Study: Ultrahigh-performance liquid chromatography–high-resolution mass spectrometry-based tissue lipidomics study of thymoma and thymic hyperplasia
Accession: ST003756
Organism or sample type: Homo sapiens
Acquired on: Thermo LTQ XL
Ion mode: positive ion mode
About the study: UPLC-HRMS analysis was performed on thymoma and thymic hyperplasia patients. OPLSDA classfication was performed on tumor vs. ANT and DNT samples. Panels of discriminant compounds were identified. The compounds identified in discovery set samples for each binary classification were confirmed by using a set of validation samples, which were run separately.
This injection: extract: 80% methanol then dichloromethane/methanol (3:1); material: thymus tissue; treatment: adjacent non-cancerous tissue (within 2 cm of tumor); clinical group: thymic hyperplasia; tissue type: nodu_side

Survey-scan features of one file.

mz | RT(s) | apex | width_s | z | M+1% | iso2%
255.945 | 415 | 1.6e3 | 21 | - | - | -
152.071 | 417 | 3.0e3 | 8 | - | - | -
151.097 | 417 | 2.9e3 | 14 | - | - | -
156.150 | 417 | 2.5e3 | 25 | - | - | -
385.362 | 417 | 2.3e3 | 17 | - | - | -
200.092 | 417 | 2.3e3 | 8 | - | - | -
380.316 | 417 | 2.1e3 | 58 | - | - | -
171.092 | 417 | 2.0e3 | 15 | - | - | -
682.486 | 417 | 2.0e3 | 61 | - | - | -
336.311 | 417 | 1.9e3 | 15 | - | - | -
112.095 | 417 | 1.9e3 | 27 | - | - | -
105.042 | 417 | 1.7e3 | 8 | - | - | -
237.097 | 417 | 1.4e3 | 5 | - | - | -
384.383 | 418 | 2.4e3 | 31 | - | - | -
373.342 | 418 | 1.4e3 | 9 | - | - | -
425.374 | 418 | 1.4e3 | 9 | - | - | -
138.091 | 420 | 3.2e3 | 23 | - | - | -
265.144 | 420 | 2.7e3 | 65 | - | - | -
904.590 | 420 | 2.2e3 | 9 | - | - | -
105.069 | 420 | 2.1e3 | 51 | - | - | -
139.086 | 420 | 1.7e3 | 16 | - | - | -
354.337 | 420 | 1.7e3 | 18 | - | - | -
429.422 | 421 | 7.5e3 | 27 | - | - | -
133.105 | 421 | 3.0e3 | 56 | - | - | -
192.138 | 421 | 2.6e3 | 34 | - | - | -
141.138 | 422 | 3.4e3 | 26 | - | - | -
444.423 | 422 | 1.9e3 | 17 | - | - | -
494.431 | 422 | 1.6e3 | 21 | - | - | -
663.452 | 423 | 3.3e3 | 53 | - | - | -
144.138 | 423 | 2.7e3 | 59 | - | - | -
302.269 | 423 | 1.7e3 | 7 | - | - | -
339.333 | 424 | 2.6e3 | 20 | - | - | -
235.181 | 424 | 2.2e3 | 27 | - | - | -
330.264 | 425 | 2.2e3 | 92 | - | - | -
429.452 | 425 | 1.9e3 | 7 | - | - | -
476.305 | 425 | 1.4e3 | 21 | - | - | -
786.599 | 426 | 2.0e3 | 12 | - | - | -
105.042 | 427 | 1.8e3 | 25 | - | - | -
429.429 | 429 | 3.1e3 | 9 | - | - | -
115.086 | 429 | 2.5e3 | 61 | - | - | -
